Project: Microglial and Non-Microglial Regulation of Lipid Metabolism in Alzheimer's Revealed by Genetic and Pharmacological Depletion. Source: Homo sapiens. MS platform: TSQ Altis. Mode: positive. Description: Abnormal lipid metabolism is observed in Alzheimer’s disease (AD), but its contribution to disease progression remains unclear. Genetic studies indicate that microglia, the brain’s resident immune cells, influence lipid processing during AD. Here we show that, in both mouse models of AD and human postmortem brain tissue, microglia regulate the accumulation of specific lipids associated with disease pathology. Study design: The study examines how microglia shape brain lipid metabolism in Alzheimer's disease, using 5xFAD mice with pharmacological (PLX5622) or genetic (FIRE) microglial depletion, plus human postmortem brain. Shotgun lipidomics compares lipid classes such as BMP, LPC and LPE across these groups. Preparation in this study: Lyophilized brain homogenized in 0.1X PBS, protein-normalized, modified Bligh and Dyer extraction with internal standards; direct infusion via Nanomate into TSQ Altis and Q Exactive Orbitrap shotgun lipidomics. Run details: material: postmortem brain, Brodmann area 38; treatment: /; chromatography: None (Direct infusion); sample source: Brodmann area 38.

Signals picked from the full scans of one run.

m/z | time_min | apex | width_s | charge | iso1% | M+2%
587.2 | 0.05 | 1.2e6 | 10 | - | - | -
556.9 | 0.09 | 5.6e5 | 6 | - | - | -
579.6 | 0.16 | 9.4e5 | 10 | - | - | -
585.7 | 0.17 | 9.5e5 | 9 | - | - | -
598.8 | 0.20 | 8.9e5 | 11 | - | - | -
597.8 | 0.24 | 9.3e5 | 8 | - | - | -
582.7 | 0.24 | 5.4e5 | 5 | - | - | -
583.8 | 0.24 | 4.6e5 | 8 | - | - | -
580.2 | 0.25 | 1.1e6 | 8 | - | - | -
585.7 | 0.27 | 4.4e5 | 9 | - | - | -
556.7 | 0.27 | 3.1e5 | 3 | - | - | -
516.8 | 0.31 | 2.3e5 | 3 | - | - | -
558.3 | 0.32 | 1.4e6 | 3 | - | - | -
552.3 | 0.33 | 2.1e6 | 3 | - | - | -
288.2 | 0.33 | 1.5e6 | 4 | - | - | -
505.3 | 0.33 | 1.0e6 | 2 | - | - | -
446.2 | 0.33 | 7.7e5 | 3 | - | - | -
475.3 | 0.33 | 6.6e5 | 2 | - | - | -
206.0 | 0.35 | 2.7e6 | 3 | - | - | -
265.2 | 0.35 | 2.6e6 | 3 | - | - | -
421.2 | 0.35 | 2.5e6 | 3 | 1 | 35 | -
382.2 | 0.35 | 2.2e6 | 3 | 1 | 42 | -
234.0 | 0.35 | 1.8e6 | 5 | - | - | -
266.1 | 0.35 | 1.4e6 | 3 | - | - | -
594.3 | 0.35 | 8.2e5 | 6 | - | - | -
546.5 | 0.35 | 7.7e5 | 6 | - | - | -
448.2 | 0.35 | 7.4e5 | 4 | - | - | -
433.1 | 0.35 | 6.8e5 | 3 | 1 | 28 | -
437.2 | 0.35 | 6.7e5 | 3 | - | - | -
469.3 | 0.35 | 5.2e5 | 3 | - | - | -
459.2 | 0.35 | 5.1e5 | 3 | - | - | -
485.3 | 0.35 | 4.9e5 | 3 | - | - | -
463.2 | 0.35 | 4.8e5 | 4 | - | - | -
467.2 | 0.35 | 4.8e5 | 3 | - | - | -
431.3 | 0.35 | 4.6e5 | 3 | - | - | -
455.2 | 0.35 | 4.5e5 | 3 | 1 | 45 | -
443.2 | 0.35 | 3.5e5 | 3 | - | - | -
472.3 | 0.35 | 3.3e5 | 3 | - | - | -
457.2 | 0.35 | 3.1e5 | 3 | - | - | -
468.3 | 0.35 | 3.1e5 | 3 | - | - | -
464.3 | 0.35 | 2.9e5 | 3 | - | - | -
432.3 | 0.35 | 2.7e5 | 3 | - | - | -
454.3 | 0.35 | 2.6e5 | 3 | - | - | -
513.9 | 0.35 | 2.1e5 | 5 | - | - | -
436.2 | 0.35 | 1.8e5 | 3 | - | - | -
398.2 | 0.35 | 1.7e5 | 3 | - | - | -
491.6 | 0.35 | 1.1e5 | 4 | - | - | -
433.9 | 0.35 | 9.2e4 | 5 | - | - | -
365.1 | 0.36 | 2.2e7 | 3 | - | - | -
423.2 | 0.36 | 2.8e6 | 5 | - | - | -
568.3 | 0.36 | 1.6e6 | 3 | - | - | -
520.2 | 0.36 | 1.5e6 | 3 | 1 | 49 | -
449.2 | 0.36 | 1.3e6 | 2 | - | - | -
203.0 | 0.36 | 1.3e6 | 3 | - | - | -
569.2 | 0.36 | 1.0e6 | 4 | - | - | -
573.4 | 0.36 | 9.7e5 | 4 | - | - | -
576.4 | 0.36 | 8.6e5 | 6 | - | - | -
581.4 | 0.36 | 8.5e5 | 6 | - | - | -
574.4 | 0.36 | 7.1e5 | 4 | - | - | -
593.4 | 0.36 | 7.1e5 | 6 | - | - | -
585.0 | 0.36 | 7.1e5 | 5 | - | - | -
473.3 | 0.36 | 6.8e5 | 2 | 1 | 40 | -
598.0 | 0.36 | 6.6e5 | 5 | - | - | -
587.7 | 0.36 | 4.8e5 | 6 | - | - | -
569.7 | 0.36 | 4.4e5 | 4 | - | - | -
596.1 | 0.36 | 4.0e5 | 7 | - | - | -
203.9 | 0.37 | 1.4e7 | 3 | - | - | -
229.1 | 0.37 | 7.8e6 | 3 | 1 | 20 | 12
217.1 | 0.37 | 4.9e6 | 3 | 1 | 15 | -
233.0 | 0.37 | 4.8e6 | 3 | - | - | -
213.1 | 0.37 | 4.7e6 | 3 | - | - | -
223.1 | 0.37 | 2.9e6 | 3 | 1 | 16 | -
209.0 | 0.37 | 2.2e6 | 3 | - | - | -
548.4 | 0.37 | 2.1e6 | 4 | 1 | 45 | -
225.1 | 0.37 | 2.1e6 | 3 | - | - | -
296.1 | 0.37 | 2.0e6 | 3 | - | - | -
215.0 | 0.37 | 1.9e6 | 3 | - | - | -
297.0 | 0.37 | 1.8e6 | 3 | 1 | 17 | -
497.3 | 0.37 | 1.8e6 | 3 | 1 | 42 | -
371.2 | 0.37 | 1.7e6 | 3 | - | - | -
428.2 | 0.37 | 1.5e6 | 3 | - | - | -
216.0 | 0.37 | 1.5e6 | 3 | - | - | -
201.1 | 0.37 | 1.5e6 | 3 | - | - | -
275.0 | 0.37 | 1.4e6 | 3 | - | - | -
214.1 | 0.37 | 1.4e6 | 3 | - | - | -
228.0 | 0.37 | 1.3e6 | 3 | - | - | -
399.2 | 0.37 | 1.3e6 | 3 | - | - | -
582.5 | 0.37 | 1.2e6 | 6 | - | - | -
274.1 | 0.37 | 1.1e6 | 3 | - | - | -
427.3 | 0.37 | 1.1e6 | 4 | - | - | -
315.1 | 0.37 | 1.1e6 | 3 | - | - | -
599.4 | 0.37 | 1.1e6 | 3 | - | - | -
372.1 | 0.37 | 1.0e6 | 3 | - | - | -
210.0 | 0.37 | 1.0e6 | 3 | - | - | -
460.3 | 0.37 | 1.0e6 | 5 | - | - | -
232.1 | 0.37 | 9.5e5 | 2 | - | - | -
461.2 | 0.37 | 8.4e5 | 4 | - | - | -
200.2 | 0.37 | 8.3e5 | 4 | - | - | -
208.0 | 0.37 | 5.0e5 | 3 | - | - | -
334.1 | 0.37 | 4.6e5 | 3 | - | - | -
202.0 | 0.37 | 4.2e5 | 3 | - | - | -
402.2 | 0.37 | 2.3e5 | 6 | - | - | -
419.2 | 0.39 | 2.6e6 | 3 | 1 | 16 | -
281.1 | 0.39 | 2.2e6 | 3 | - | - | -
418.5 | 0.39 | 1.7e6 | 4 | - | - | -
590.5 | 0.39 | 1.4e6 | 4 | - | - | -
583.4 | 0.39 | 1.2e6 | 3 | 1 | 37 | -
360.1 | 0.39 | 1.2e6 | 4 | - | - | -
310.1 | 0.39 | 9.1e5 | 3 | - | - | -
300.1 | 0.39 | 9.1e5 | 3 | - | - | -
359.3 | 0.39 | 8.5e5 | 3 | - | - | -
595.6 | 0.39 | 7.5e5 | 11 | - | - | -
592.4 | 0.39 | 7.3e5 | 5 | - | - | -
361.1 | 0.39 | 6.8e5 | 3 | - | - | -
495.4 | 0.39 | 6.7e5 | 3 | - | - | -
586.3 | 0.39 | 6.4e5 | 7 | - | - | -
587.5 | 0.39 | 6.3e5 | 4 | - | - | -
451.2 | 0.39 | 5.9e5 | 5 | - | - | -
525.3 | 0.39 | 5.6e5 | 3 | - | - | -
593.0 | 0.39 | 4.3e5 | 5 | - | - | -
362.2 | 0.39 | 3.7e5 | 3 | - | - | -
586.7 | 0.39 | 3.0e5 | 7 | - | - | -
483.1 | 0.39 | 9.5e4 | 7 | - | - | -
263.1 | 0.40 | 3.3e6 | 3 | - | - | -
351.2 | 0.40 | 1.7e6 | 3 | - | - | -
329.1 | 0.40 | 1.6e6 | 5 | 1 | 23 | -
476.3 | 0.40 | 1.5e6 | 2 | - | - | -
537.3 | 0.40 | 1.4e6 | 3 | - | - | -
328.1 | 0.40 | 1.3e6 | 4 | - | - | -
355.1 | 0.40 | 1.2e6 | 3 | - | - | -
572.4 | 0.40 | 1.1e6 | 6 | - | - | -
477.2 | 0.40 | 1.1e6 | 3 | - | - | -
291.2 | 0.40 | 9.0e5 | 5 | - | - | -
450.2 | 0.40 | 8.3e5 | 3 | - | - | -
385.2 | 0.40 | 8.0e5 | 3 | - | - | -
512.4 | 0.40 | 7.8e5 | 3 | - | - | -
536.4 | 0.40 | 6.6e5 | 3 | - | - | -
381.2 | 0.40 | 5.4e5 | 3 | 1 | 40 | -
380.3 | 0.40 | 4.9e5 | 3 | - | - | -
513.3 | 0.40 | 4.8e5 | 4 | - | - | -
292.1 | 0.40 | 3.9e5 | 4 | - | - | -
401.2 | 0.40 | 3.4e5 | 3 | - | - | -
354.3 | 0.40 | 2.2e5 | 4 | - | - | -
307.1 | 0.41 | 2.2e6 | 2 | 1 | 12 | -
256.1 | 0.41 | 1.7e6 | 3 | - | - | -
596.5 | 0.41 | 1.6e6 | 4 | 1 | 58 | 19
343.2 | 0.41 | 1.4e6 | 3 | 1 | 35 | -
538.2 | 0.41 | 1.4e6 | 2 | 1 | 26 | -
295.2 | 0.41 | 1.2e6 | 3 | - | - | -
373.1 | 0.41 | 9.9e5 | 3 | - | - | -
375.2 | 0.41 | 9.4e5 | 3 | - | - | -
532.4 | 0.41 | 9.2e5 | 3 | 1 | 53 | -
306.2 | 0.41 | 8.5e5 | 2 | - | - | -
438.3 | 0.41 | 8.0e5 | 3 | - | - | -
465.3 | 0.41 | 6.1e5 | 4 | - | - | -
400.2 | 0.41 | 5.9e5 | 3 | - | - | -
556.3 | 0.41 | 5.6e5 | 4 | - | - | -
499.4 | 0.41 | 5.2e5 | 3 | - | - | -
500.2 | 0.41 | 5.0e5 | 5 | - | - | -
473.4 | 0.41 | 4.8e5 | 3 | - | - | -
501.2 | 0.41 | 3.8e5 | 4 | - | - | -
347.1 | 0.41 | 3.7e5 | 3 | - | - | -
398.3 | 0.41 | 3.6e5 | 4 | - | - | -
474.2 | 0.41 | 2.7e5 | 3 | - | - | -
475.4 | 0.41 | 2.2e5 | 3 | - | - | -
474.8 | 0.41 | 5.9e4 | 9 | - | - | -
337.0 | 0.43 | 1.1e7 | 3 | 1 | 20 | -
268.0 | 0.43 | 6.9e6 | 5 | 1 | 31 | 13
284.0 | 0.43 | 5.9e6 | 2 | - | - | -
301.1 | 0.43 | 4.5e6 | 3 | 1 | 21 | 18
285.1 | 0.43 | 3.9e6 | 3 | 1 | 28 | 27
366.2 | 0.43 | 2.5e6 | 3 | - | - | -
403.2 | 0.43 | 2.3e6 | 3 | - | - | -
279.1 | 0.43 | 2.3e6 | 5 | - | - | -
367.1 | 0.43 | 2.2e6 | 3 | 1 | 10 | -
327.2 | 0.43 | 2.2e6 | 4 | - | - | -
305.1 | 0.43 | 2.1e6 | 3 | - | - | -
335.1 | 0.43 | 1.8e6 | 3 | 1 | 24 | -
311.1 | 0.43 | 1.8e6 | 6 | - | - | -
299.1 | 0.43 | 1.8e6 | 3 | - | - | -
577.4 | 0.43 | 1.7e6 | 3 | 1 | 47 | -
266.1 | 0.43 | 1.7e6 | 3 | - | - | -
289.1 | 0.43 | 1.5e6 | 3 | 1 | 20 | -
541.4 | 0.43 | 1.5e6 | 3 | - | - | -
404.3 | 0.43 | 1.5e6 | 3 | - | - | -
277.1 | 0.43 | 1.4e6 | 5 | 1 | 21 | -
325.2 | 0.43 | 1.3e6 | 3 | - | - | -
309.1 | 0.43 | 1.3e6 | 5 | - | - | -
293.1 | 0.43 | 1.3e6 | 4 | 1 | 26 | -
319.1 | 0.43 | 1.2e6 | 3 | - | - | -
275.1 | 0.43 | 1.1e6 | 6 | 1 | 27 | -
280.1 | 0.43 | 1.0e6 | 4 | - | - | -
484.3 | 0.43 | 1.0e6 | 4 | - | - | -
297.1 | 0.43 | 9.9e5 | 3 | 1 | 33 | -
333.1 | 0.43 | 9.4e5 | 3 | 1 | 29 | -
317.0 | 0.43 | 9.1e5 | 3 | 1 | 24 | -
313.1 | 0.43 | 9.0e5 | 3 | 1 | 26 | -
433.2 | 0.43 | 8.8e5 | 3 | - | - | -
304.3 | 0.43 | 8.3e5 | 3 | - | - | -
405.2 | 0.43 | 8.1e5 | 2 | 1 | 30 | -
315.1 | 0.43 | 7.7e5 | 3 | 1 | 20 | -
320.1 | 0.43 | 7.6e5 | 3 | - | - | -
579.4 | 0.43 | 7.2e5 | 3 | - | - | -
331.1 | 0.43 | 7.2e5 | 5 | - | - | -
454.4 | 0.43 | 6.8e5 | 5 | - | - | -
445.1 | 0.43 | 6.8e5 | 3 | - | - | -
508.3 | 0.43 | 6.7e5 | 3 | - | - | -
312.2 | 0.43 | 6.7e5 | 3 | - | - | -
455.2 | 0.43 | 6.6e5 | 3 | 1 | 23 | 18
332.2 | 0.43 | 6.5e5 | 3 | - | - | -
485.2 | 0.43 | 6.2e5 | 4 | - | - | -
282.2 | 0.43 | 4.9e5 | 3 | - | - | -
340.1 | 0.43 | 4.7e5 | 3 | - | - | -
543.3 | 0.43 | 4.4e5 | 3 | - | - | -
288.1 | 0.43 | 3.6e5 | 3 | - | - | -
402.6 | 0.43 | 3.0e5 | 6 | - | - | -
229.0 | 0.44 | 7.5e6 | 3 | 1 | 18 | 11
321.1 | 0.44 | 6.4e6 | 2 | 1 | 35 | 17
233.0 | 0.44 | 4.5e6 | 3 | 1 | 17 | -
217.0 | 0.44 | 4.2e6 | 3 | 1 | 15 | -
239.0 | 0.44 | 3.5e6 | 3 | 1 | 15 | -
283.1 | 0.44 | 3.3e6 | 3 | - | - | -
267.1 | 0.44 | 3.2e6 | 4 | - | - | -
223.1 | 0.44 | 3.0e6 | 3 | 1 | 18 | -
246.1 | 0.44 | 2.5e6 | 3 | - | - | -
271.1 | 0.44 | 2.3e6 | 5 | 1 | 25 | -
251.1 | 0.44 | 2.3e6 | 5 | - | - | -
225.1 | 0.44 | 2.0e6 | 3 | - | - | -
237.1 | 0.44 | 1.7e6 | 3 | - | - | -
227.1 | 0.44 | 1.7e6 | 5 | - | - | -
216.0 | 0.44 | 1.6e6 | 3 | - | - | -
247.1 | 0.44 | 1.5e6 | 3 | - | - | -
215.1 | 0.44 | 1.5e6 | 3 | - | - | -
244.0 | 0.44 | 1.5e6 | 3 | - | - | -
221.1 | 0.44 | 1.5e6 | 3 | - | - | -
228.0 | 0.44 | 1.4e6 | 3 | - | - | -
466.3 | 0.44 | 1.3e6 | 3 | - | - | -
439.2 | 0.44 | 1.0e6 | 3 | - | - | -
232.1 | 0.44 | 7.9e5 | 3 | - | - | -
529.3 | 0.44 | 7.7e5 | 3 | - | - | -
567.4 | 0.44 | 7.5e5 | 4 | - | - | -
467.2 | 0.44 | 7.2e5 | 3 | - | - | -
359.1 | 0.44 | 6.8e5 | 3 | - | - | -
358.3 | 0.44 | 6.6e5 | 4 | - | - | -
530.2 | 0.44 | 6.6e5 | 3 | - | - | -
238.1 | 0.44 | 5.4e5 | 3 | - | - | -
236.1 | 0.44 | 5.0e5 | 3 | - | - | -
248.1 | 0.44 | 4.8e5 | 3 | - | - | -
222.1 | 0.44 | 4.5e5 | 3 | - | - | -
364.2 | 0.44 | 3.9e5 | 4 | - | - | -
407.2 | 0.44 | 2.8e5 | 3 | - | - | -
490.2 | 0.44 | 2.2e5 | 4 | - | - | -
470.1 | 0.44 | 1.9e5 | 3 | - | - | -
471.5 | 0.44 | 7.5e4 | 9 | - | - | -
261.0 | 0.45 | 1.7e7 | 3 | - | - | -
253.1 | 0.45 | 2.8e6 | 3 | 1 | 28 | -
209.1 | 0.45 | 2.3e6 | 3 | - | - | -
383.2 | 0.45 | 2.3e6 | 3 | 1 | 23 | -
263.0 | 0.45 | 2.3e6 | 3 | 1 | 24 | -
273.1 | 0.45 | 2.0e6 | 5 | - | - | -
265.1 | 0.45 | 1.9e6 | 3 | - | - | -
552.3 | 0.45 | 1.9e6 | 5 | - | - | -
486.3 | 0.45 | 1.7e6 | 3 | - | - | -
551.4 | 0.45 | 1.7e6 | 6 | - | - | -
255.1 | 0.45 | 1.4e6 | 3 | - | - | -
487.2 | 0.45 | 1.2e6 | 3 | 1 | 38 | -
259.1 | 0.45 | 9.8e5 | 3 | - | - | -
326.2 | 0.45 | 9.6e5 | 4 | - | - | -
252.1 | 0.45 | 9.0e5 | 3 | - | - | -
590.3 | 0.45 | 8.0e5 | 5 | - | - | -
274.1 | 0.45 | 8.0e5 | 5 | - | - | -
395.2 | 0.45 | 6.8e5 | 3 | - | - | -
348.2 | 0.45 | 5.7e5 | 4 | - | - | -
594.8 | 0.45 | 4.3e5 | 6 | - | - | -
394.4 | 0.45 | 2.6e5 | 3 | - | - | -
364.5 | 0.45 | 2.0e5 | 9 | - | - | -
492.5 | 0.45 | 1.0e5 | 10 | - | - | -
379.2 | 0.47 | 3.4e6 | 3 | 1 | 14 | 21
226.1 | 0.47 | 1.8e6 | 5 | - | - | -
429.3 | 0.47 | 1.7e6 | 3 | - | - | -
546.3 | 0.47 | 1.7e6 | 3 | - | - | -
430.2 | 0.47 | 1.6e6 | 3 | 1 | 24 | -
378.2 | 0.47 | 1.2e6 | 3 | - | - | -
306.1 | 0.47 | 1.2e6 | 3 | - | - | -
344.2 | 0.47 | 8.2e5 | 3 | - | - | -
345.1 | 0.47 | 5.6e5 | 3 | - | - | -
518.5 | 0.47 | 4.6e5 | 5 | - | - | -
476.2 | 0.47 | 4.4e5 | 3 | - | - | -
587.1 | 0.47 | 2.4e5 | 11 | - | - | -
446.2 | 0.47 | 2.2e5 | 6 | - | - | -
473.7 | 0.47 | 3.9e4 | 4 | - | - | -
350.1 | 0.48 | 3.3e6 | 5 | 1 | 35 | 6
249.1 | 0.48 | 2.8e6 | 3 | 1 | 23 | -
497.3 | 0.48 | 1.4e6 | 3 | - | - | -
498.2 | 0.48 | 1.3e6 | 3 | - | - | -
592.3 | 0.48 | 1.3e6 | 3 | - | - | -
534.2 | 0.48 | 1.2e6 | 6 | 1 | 35 | -
435.4 | 0.48 | 1.1e6 | 2 | - | - | -
375.1 | 0.48 | 1.0e6 | 3 | - | - | -
291.1 | 0.48 | 1.0e6 | 5 | 1 | 15 | -
315.1 | 0.48 | 8.4e5 | 3 | - | - | -
214.1 | 0.48 | 6.7e5 | 3 | - | - | -
566.4 | 0.48 | 6.0e5 | 6 | - | - | -
408.3 | 0.48 | 6.0e5 | 3 | - | - | -
409.2 | 0.48 | 5.4e5 | 3 | - | - | -
397.3 | 0.48 | 5.1e5 | 3 | - | - | -
314.3 | 0.48 | 3.8e5 | 3 | - | - | -
451.2 | 0.48 | 3.0e5 | 3 | - | - | -
398.2 | 0.48 | 3.0e5 | 3 | - | - | -
578.8 | 0.48 | 2.2e5 | 5 | - | - | -
528.7 | 0.48 | 1.0e5 | 6 | - | - | -
281.1 | 0.49 | 3.4e6 | 3 | - | - | -
339.1 | 0.49 | 2.2e6 | 3 | 1 | 22 | -
520.2 | 0.49 | 1.5e6 | 3 | 1 | 44 | -
436.2 | 0.49 | 1.5e6 | 3 | - | - | -
560.2 | 0.49 | 1.4e6 | 2 | 1 | 44 | -
402.2 | 0.49 | 1.0e6 | 3 | - | - | -
338.2 | 0.49 | 9.7e5 | 3 | - | - | -
562.2 | 0.49 | 8.6e5 | 4 | - | - | -
401.4 | 0.49 | 8.2e5 | 4 | - | - | -
583.3 | 0.49 | 8.2e5 | 3 | - | - | -
437.2 | 0.49 | 7.9e5 | 3 | - | - | -
519.3 | 0.49 | 5.8e5 | 5 | - | - | -
563.3 | 0.49 | 5.5e5 | 6 | - | - | -
469.4 | 0.49 | 5.0e5 | 3 | - | - | -
452.4 | 0.49 | 4.3e5 | 2 | - | - | -
470.2 | 0.49 | 3.2e5 | 5 | - | - | -
453.2 | 0.49 | 2.6e5 | 3 | - | - | -
414.2 | 0.49 | 2.5e5 | 6 | - | - | -
533.0 | 0.49 | 8.7e4 | 7 | - | - | -
432.2 | 0.51 | 2.1e6 | 4 | 1 | 27 | 20
267.1 | 0.51 | 1.9e6 | 3 | - | - | -
371.2 | 0.51 | 1.4e6 | 3 | 1 | 33 | -
502.2 | 0.51 | 1.4e6 | 3 | 1 | 48 | -
266.1 | 0.51 | 1.3e6 | 3 | - | - | -
568.2 | 0.51 | 7.2e5 | 3 | 1 | 57 | -
455.2 | 0.51 | 6.8e5 | 4 | - | - | -
536.1 | 0.51 | 5.8e5 | 4 | - | - | -
333.1 | 0.51 | 5.3e5 | 5 | - | - | -
220.1 | 0.51 | 4.9e5 | 11 | - | - | -
316.2 | 0.51 | 4.6e5 | 3 | - | - | -
342.1 | 0.51 | 3.5e5 | 5 | - | - | -
374.2 | 0.51 | 2.1e5 | 3 | - | - | -
246.1 | 0.52 | 1.9e6 | 6 | - | - | -
269.1 | 0.52 | 1.4e6 | 5 | - | - | -
325.1 | 0.52 | 1.4e6 | 3 | - | - | -
247.1 | 0.52 | 1.1e6 | 4 | - | - | -
324.2 | 0.52 | 1.0e6 | 4 | - | - | -
504.2 | 0.52 | 1.0e6 | 3 | - | - | -
570.4 | 0.52 | 9.3e5 | 6 | - | - | -
473.2 | 0.52 | 8.4e5 | 6 | - | - | -
393.2 | 0.52 | 7.7e5 | 3 | - | - | -
323.1 | 0.52 | 7.3e5 | 3 | - | - | -
459.2 | 0.52 | 5.2e5 | 3 | 1 | 43 | -
347.2 | 0.52 | 4.1e5 | 3 | - | - | -
353.1 | 0.52 | 3.8e5 | 5 | - | - | -
417.2 | 0.52 | 2.3e5 | 3 | - | - | -
396.3 | 0.52 | 2.3e5 | 3 | - | - | -
299.1 | 0.53 | 1.7e6 | 3 | - | - | -
383.2 | 0.53 | 1.6e6 | 3 | 1 | 26 | -
241.0 | 0.53 | 1.5e6 | 3 | - | - | -
297.1 | 0.53 | 1.2e6 | 3 | - | - | -
202.0 | 0.53 | 1.1e6 | 3 | - | - | -
296.1 | 0.53 | 9.7e5 | 2 | - | - | -
418.4 | 0.53 | 9.0e5 | 3 | - | - | -
328.1 | 0.53 | 8.2e5 | 3 | - | - | -
203.0 | 0.53 | 8.1e5 | 3 | - | - | -
457.2 | 0.53 | 7.6e5 | 4 | 1 | 21 | -
549.4 | 0.53 | 7.2e5 | 6 | - | - | -
298.2 | 0.53 | 6.9e5 | 3 | - | - | -
501.2 | 0.53 | 5.5e5 | 5 | - | - | -
461.2 | 0.53 | 5.5e5 | 4 | 1 | 37 | -
489.2 | 0.53 | 5.2e5 | 4 | - | - | -
258.1 | 0.53 | 4.9e5 | 5 | - | - | -
224.1 | 0.53 | 4.8e5 | 3 | - | - | -
419.2 | 0.53 | 4.7e5 | 3 | 1 | 33 | -
423.2 | 0.53 | 4.5e5 | 4 | - | - | -
382.3 | 0.53 | 4.4e5 | 3 | - | - | -
552.3 | 0.53 | 4.2e5 | 3 | - | - | -
456.4 | 0.53 | 3.5e5 | 3 | - | - | -
500.5 | 0.53 | 2.7e5 | 5 | - | - | -
472.3 | 0.53 | 2.1e5 | 5 | - | - | -
564.0 | 0.53 | 2.1e5 | 10 | - | - | -
465.2 | 0.53 | 1.7e5 | 3 | - | - | -
207.1 | 0.55 | 2.7e6 | 3 | 1 | 20 | -
243.0 | 0.55 | 2.2e6 | 3 | - | - | -
327.1 | 0.55 | 2.0e6 | 4 | - | - | -
219.1 | 0.55 | 2.0e6 | 10 | - | - | -
209.1 | 0.55 | 1.5e6 | 3 | - | - | -
439.3 | 0.55 | 1.3e6 | 3 | 1 | 32 | 26
244.0 | 0.55 | 1.3e6 | 5 | - | - | -
492.2 | 0.55 | 1.2e6 | 3 | 1 | 34 | -
539.3 | 0.55 | 1.2e6 | 5 | - | - | -
295.2 | 0.55 | 1.1e6 | 3 | - | - | -
411.2 | 0.55 | 9.7e5 | 3 | 1 | 28 | -
329.1 | 0.55 | 9.3e5 | 3 | 1 | 20 | -
377.2 | 0.55 | 8.9e5 | 5 | - | - | -
373.1 | 0.55 | 7.9e5 | 3 | - | - | -
326.2 | 0.55 | 7.8e5 | 3 | - | - | -
508.2 | 0.55 | 5.3e5 | 3 | - | - | -
